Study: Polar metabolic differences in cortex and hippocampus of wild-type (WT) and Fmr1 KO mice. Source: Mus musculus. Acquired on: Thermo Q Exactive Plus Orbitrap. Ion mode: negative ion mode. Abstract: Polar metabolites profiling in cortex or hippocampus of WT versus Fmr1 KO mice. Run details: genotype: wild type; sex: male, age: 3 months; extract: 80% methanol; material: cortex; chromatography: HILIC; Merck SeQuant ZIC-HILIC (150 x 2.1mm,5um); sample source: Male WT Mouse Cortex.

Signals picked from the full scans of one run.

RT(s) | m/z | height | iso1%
106 | 295.191 | 3.1e4 | -
106 | 269.140 | 2.3e5 | 15
106 | 500.279 | 9.3e4 | 32
106 | 325.202 | 3.6e4 | -
106 | 584.264 | 3.3e4 | -
107 | 452.279 | 1.1e5 | 24
107 | 169.122 | 9.4e4 | -
107 | 478.294 | 8.7e4 | -
107 | 207.139 | 7.9e4 | -
107 | 267.160 | 6.7e4 | -
107 | 315.254 | 5.2e4 | -
107 | 175.115 | 3.4e4 | -
107 | 295.155 | 3.2e4 | -
107 | 333.207 | 2.6e5 | 23
107 | 450.207 | 4.4e4 | 27
107 | 496.268 | 3.6e4 | -
108 | 211.133 | 2.3e5 | -
108 | 209.154 | 1.9e5 | -
108 | 105.045 | 1.8e5 | -
108 | 315.197 | 1.6e5 | 22
108 | 524.279 | 1.1e5 | -
108 | 251.129 | 7.4e4 | -
108 | 86.023 | 5.8e4 | -
108 | 111.019 | 5.7e4 | -
108 | 792.598 | 5.3e4 | -
108 | 239.129 | 4.9e4 | -
108 | 164.115 | 4.9e4 | -
108 | 297.171 | 4.2e4 | -
108 | 263.129 | 4.0e4 | -
109 | 409.236 | 1.4e5 | -
109 | 480.309 | 1.1e5 | -
109 | 233.118 | 1.1e5 | -
109 | 445.296 | 3.7e4 | -
110 | 253.145 | 2.5e5 | 15
110 | 121.051 | 1.8e5 | -
110 | 136.051 | 1.3e5 | -
110 | 822.583 | 1.1e5 | 39
110 | 213.149 | 1.0e5 | -
110 | 236.078 | 8.0e4 | -
110 | 167.107 | 8.0e4 | -
